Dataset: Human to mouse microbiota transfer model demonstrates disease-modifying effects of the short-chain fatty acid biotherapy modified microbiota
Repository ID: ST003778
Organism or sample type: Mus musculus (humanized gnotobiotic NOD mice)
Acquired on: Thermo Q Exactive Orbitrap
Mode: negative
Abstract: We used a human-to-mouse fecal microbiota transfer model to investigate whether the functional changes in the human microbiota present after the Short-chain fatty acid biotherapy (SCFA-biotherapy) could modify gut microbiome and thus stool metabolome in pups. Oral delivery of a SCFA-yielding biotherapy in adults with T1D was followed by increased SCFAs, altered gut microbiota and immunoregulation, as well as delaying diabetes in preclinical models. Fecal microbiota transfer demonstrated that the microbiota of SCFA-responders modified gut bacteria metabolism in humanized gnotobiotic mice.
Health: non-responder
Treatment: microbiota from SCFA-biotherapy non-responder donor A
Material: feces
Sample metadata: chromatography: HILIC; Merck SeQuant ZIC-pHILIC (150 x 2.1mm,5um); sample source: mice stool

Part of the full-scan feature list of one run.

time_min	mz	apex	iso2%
4.85	347.135	6.2e5	-
4.86	405.049	7.4e5	-
4.86	166.054	7.0e5	-
4.86	255.066	6.0e5	-
4.86	235.062	5.1e5	-
4.88	272.065	1.2e6	-
4.88	478.251	1.0e6	-
4.88	795.452	8.2e5	-
4.88	520.333	7.6e5	-
4.88	123.902	4.9e5	-
4.89	558.268	8.1e5	-
4.89	563.326	7.2e5	-
4.89	219.588	7.0e5	-
4.89	512.269	6.7e5	-
4.91	280.263	1.3e6	-
4.91	313.108	1.1e6	-
4.91	942.513	7.9e5	-
4.91	368.215	7.8e5	-
4.91	374.173	7.2e5	-
4.92	348.192	9.2e5	-
4.92	447.312	7.4e5	-
4.92	413.209	7.2e5	-
4.92	436.198	6.9e5	-
4.92	436.283	6.7e5	-
4.92	277.201	5.4e5	-
4.94	323.124	1.3e6	-
4.94	405.191	7.2e5	-
4.95	179.035	1.3e6	-
4.95	464.304	1.2e6	-
4.97	553.322	1.6e6	-
4.97	368.178	1.0e6	-
4.98	298.132	2.5e6	-
4.98	365.233	2.4e6	-
4.98	314.209	2.1e6	-
4.98	214.109	2.0e6	-
4.98	539.250	1.7e6	-
4.98	479.238	1.5e6	-
4.98	415.187	1.4e6	-
4.98	565.323	1.4e6	-
4.98	311.162	1.1e6	-
4.98	504.340	1.1e6	-
4.98	412.210	1.1e6	-
4.98	240.088	1.0e6	-
4.98	377.172	9.3e5	-
4.98	390.202	9.0e5	-
4.98	265.121	8.9e5	-
4.98	463.306	7.4e5	-
5.00	264.624	2.4e6	-
5.00	263.141	2.3e6	-
5.00	215.617	2.2e6	-
5.00	448.237	2.2e6	-
5.00	347.244	2.1e6	-
5.00	241.115	2.1e6	-
5.00	128.035	2.1e6	-
5.00	653.338	2.1e6	-
5.00	309.146	2.0e6	-
5.00	465.323	2.0e6	-
5.00	387.239	1.9e6	-
5.00	503.251	1.8e6	-
5.00	237.113	1.8e6	-
5.00	266.127	1.8e6	-
5.00	403.233	1.8e6	-
5.00	489.271	1.6e6	-
5.00	193.070	1.5e6	-
5.00	533.261	1.5e6	-
5.00	341.117	1.5e6	-
5.00	329.197	1.5e6	-
5.00	332.118	1.4e6	-
5.00	361.141	1.4e6	-
5.00	621.265	1.4e6	-
5.00	169.087	1.4e6	-
5.00	199.134	1.4e6	-
5.00	439.198	1.3e6	-
5.00	211.081	1.3e6	-
5.00	363.157	1.2e6	-
5.00	199.098	1.2e6	-
5.00	515.123	1.2e6	-
5.00	212.089	1.1e6	-
5.00	284.113	1.1e6	-
5.00	154.062	1.0e6	-
5.00	245.644	9.9e5	-
5.00	170.095	9.8e5	-
5.00	271.628	9.3e5	-
5.00	367.152	9.2e5	-
5.00	378.201	8.8e5	-
5.00	265.145	8.6e5	-
5.01	393.264	2.4e6	-
5.01	222.593	2.4e6	-
5.01	389.193	2.3e6	-
5.01	315.180	2.3e6	-
5.01	214.610	2.1e6	-
5.01	369.191	2.1e6	-
5.01	325.141	1.9e6	-
5.01	381.192	1.9e6	-
5.01	289.111	1.8e6	-
5.01	540.255	1.8e6	-
5.01	183.103	1.7e6	-
5.01	450.225	1.7e6	-
5.01	419.185	1.7e6	-
5.01	389.254	1.7e6	-
5.01	405.159	1.6e6	-
5.01	253.108	1.5e6	-
5.01	313.165	1.4e6	-
5.01	236.090	1.4e6	-
5.01	200.594	1.4e6	-
5.01	269.140	1.4e6	-
5.01	387.152	1.4e6	-
5.01	364.187	1.4e6	-
5.01	421.159	1.4e6	-
5.01	257.176	1.3e6	-
5.01	162.023	1.3e6	-
5.01	279.087	1.2e6	-
5.01	367.175	1.2e6	-
5.01	206.078	1.2e6	-
5.01	338.172	1.2e6	-
5.01	358.146	1.2e6	-
5.01	129.092	1.2e6	-
5.01	334.177	1.1e6	-
5.01	421.186	1.1e6	-
5.01	336.158	1.1e6	-
5.01	227.103	1.1e6	-
5.01	205.601	1.1e6	-
5.01	275.187	1.0e6	-
5.01	308.113	1.0e6	-
5.01	362.124	1.0e6	-
5.01	185.118	9.7e5	-
5.01	408.178	9.5e5	-
5.01	351.217	9.0e5	-
5.01	465.236	8.7e5	-
5.01	306.098	8.6e5	-
5.01	815.391	8.4e5	-
5.01	329.159	7.8e5	-
5.01	327.103	7.8e5	-
5.01	364.140	7.4e5	-
5.01	114.056	7.3e5	-
5.01	391.153	7.2e5	-
5.01	235.099	7.0e5	-
5.01	167.072	7.0e5	-
5.01	269.115	6.5e5	-
5.03	211.098	2.5e6	-
5.03	355.176	2.4e6	-
5.03	357.214	2.4e6	-
5.03	299.149	2.3e6	-
5.03	172.612	2.3e6	-
5.03	390.167	2.2e6	-
5.03	409.259	2.2e6	-
5.03	373.187	2.1e6	-
5.03	150.097	2.1e6	-
5.03	185.106	2.1e6	-
5.03	381.228	2.1e6	-
5.03	353.172	2.1e6	-
5.03	227.083	2.0e6	-
5.03	260.615	2.0e6	-
5.03	278.103	1.9e6	-
5.03	287.150	1.9e6	-
5.03	441.213	1.9e6	-
5.03	276.638	1.9e6	-
5.03	261.128	1.8e6	-
5.03	202.076	1.7e6	-
5.03	298.142	1.7e6	-
5.03	323.162	1.6e6	-
5.03	255.160	1.6e6	-
5.03	157.087	1.5e6	-
5.03	360.156	1.5e6	-
5.03	293.134	1.5e6	-
5.03	232.114	1.4e6	-
5.03	175.098	1.4e6	-
5.03	223.615	1.3e6	-
5.03	348.158	1.3e6	-
5.03	317.161	1.3e6	-
5.03	301.165	1.2e6	-
5.03	179.100	1.2e6	-
5.03	235.081	1.1e6	-
5.03	336.108	1.1e6	-
5.03	467.166	1.1e6	-
5.03	277.121	1.0e6	-
5.03	173.118	1.0e6	-
5.03	209.082	1.0e6	-
5.03	303.182	1.0e6	-
5.03	350.124	1.0e6	-
5.03	299.186	9.9e5	-
5.03	241.099	9.1e5	-
5.03	262.113	9.1e5	-
5.03	251.112	9.0e5	-
5.03	363.180	8.7e5	-
5.03	267.087	8.3e5	-
5.03	338.124	8.2e5	-
5.03	209.119	7.6e5	-
5.03	217.108	7.2e5	-
5.04	324.158	2.4e6	-
5.04	289.165	2.4e6	-
5.04	371.219	2.0e6	-
5.04	261.134	1.9e6	-
5.04	201.113	1.9e6	-
5.04	377.087	1.6e6	-
5.04	245.139	1.6e6	-
5.04	399.200	1.5e6	-
5.04	297.147	1.5e6	-
5.04	200.093	1.5e6	-
5.04	443.228	1.4e6	-
